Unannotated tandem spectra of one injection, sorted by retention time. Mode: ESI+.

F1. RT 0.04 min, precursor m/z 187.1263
mz|Rel. Int.
119.9754|999
117.9951|745
118.9675|603
55.9349|439
116.9520|343
90.9477|270
128.9509|216
136.0056|216
117.9597|205
163.9405|205
134.9625|199
105.9350|183
145.9901|153
123.9458|151
113.9637|144
163.9646|134
135.9457|119
181.9511|118
164.0010|112
118.9431|105
72.9374|102
146.9616|94

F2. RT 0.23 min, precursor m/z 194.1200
mz|Rel. Int.
84.9598|999
80.9481|746
102.9703|260
74.9312|214
82.9450|200
134.8867|145
194.1178|133
130.0167|131
189.9547|108
120.9809|100
133.9682|90
184.8758|85
152.8973|81
151.9789|64
76.9282|60
135.0445|56
166.8654|55
180.9492|44
56.9653|38
115.9574|35
129.0206|35
170.9575|24

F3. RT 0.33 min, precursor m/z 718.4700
mz|Rel. Int.
80.9481|999
82.9451|327
308.7620|238
310.7591|190
368.7185|113
366.7217|102
426.6780|73
306.7650|73
254.8237|56
250.8041|53
424.6815|46
196.8652|45
386.7305|33
138.9067|32
312.7544|31
96.9218|29
248.8067|28
370.7094|27
384.7331|27
252.8007|26
364.7252|23
268.8144|21

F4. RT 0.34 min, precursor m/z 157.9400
mz|Rel. Int.
84.9599|999
134.9966|379
116.9860|321
98.9754|250
102.9703|239
58.0656|238
74.9312|222
117.9905|175
136.0012|132
120.9809|101
64.0162|68
76.9282|68
123.1168|49
56.9653|41
153.0073|39
102.0915|37
90.9768|33
143.9970|33
133.9683|25
80.9482|23
140.1071|22
125.9865|22

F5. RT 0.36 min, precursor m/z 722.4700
mz|Rel. Int.
80.9481|999
82.9451|351
256.8209|108
310.7585|91
254.8233|88
196.8653|80
312.7538|71
198.8624|69
138.9063|57
308.7617|54
96.9218|45
368.7177|41
370.7185|36
140.9040|29
258.8190|24
306.7664|24
252.8010|21

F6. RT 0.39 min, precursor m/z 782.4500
mz|Rel. Int.
80.9481|999
82.9451|370
256.8206|175
198.8623|132
196.8654|106
254.8237|96
258.8173|81
432.6942|49
140.9039|37
138.9064|34
96.9220|33
200.8599|31
374.7341|31
314.7794|30
372.7408|28

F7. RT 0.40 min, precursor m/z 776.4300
mz|Rel. Int.
80.9481|999
82.9451|307
256.8206|138
308.7621|111
254.8237|100
196.8654|84
310.7601|60
138.9066|56
198.8630|53
258.8170|53
306.7646|51
140.9040|37
426.6761|36
366.7189|31
96.9218|30
424.6794|30

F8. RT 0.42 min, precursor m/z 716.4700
mz|Rel. Int.
80.9481|999
82.9451|330
308.7621|190
306.7650|124
366.7219|97
310.7598|74
424.6815|53
426.6743|46
368.7201|45
250.8045|43
364.7263|40
248.8071|38
138.9073|25
96.9220|25
196.8654|24

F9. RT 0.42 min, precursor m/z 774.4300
mz|Rel. Int.
80.9481|999
82.9451|308
256.8212|116
308.7622|104
254.8235|100
198.8626|84
306.7642|70
196.8657|69
138.9067|52
366.7211|50
258.8186|41
310.7597|37
96.9217|31

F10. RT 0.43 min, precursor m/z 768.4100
mz|Rel. Int.
80.9481|999
82.9451|318
256.8213|112
254.8248|76
196.8662|59
96.9223|35
198.8626|34
138.9072|22
140.9042|21

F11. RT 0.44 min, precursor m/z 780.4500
mz|Rel. Int.
80.9481|999
82.9451|374
256.8212|201
254.8246|134
196.8653|125
198.8620|96
310.7601|72
258.8187|61
138.9067|59
200.8598|55
96.9220|49
140.9035|38
314.7812|22
308.7614|21

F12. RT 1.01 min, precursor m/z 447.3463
mz|Rel. Int.
80.9481|999
82.9450|357
96.9220|158
123.0406|36
98.9195|35
318.2508|34
148.1680|33
60.9284|31
73.1079|26

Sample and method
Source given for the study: environmental samples
Instrument: Q Exactive
Preparation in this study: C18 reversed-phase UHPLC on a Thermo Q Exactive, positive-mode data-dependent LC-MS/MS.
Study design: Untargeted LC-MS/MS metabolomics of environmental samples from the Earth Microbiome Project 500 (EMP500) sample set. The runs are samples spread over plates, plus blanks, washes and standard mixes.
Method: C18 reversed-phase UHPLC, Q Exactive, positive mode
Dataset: EMP 500 Metabolomics
Keywords: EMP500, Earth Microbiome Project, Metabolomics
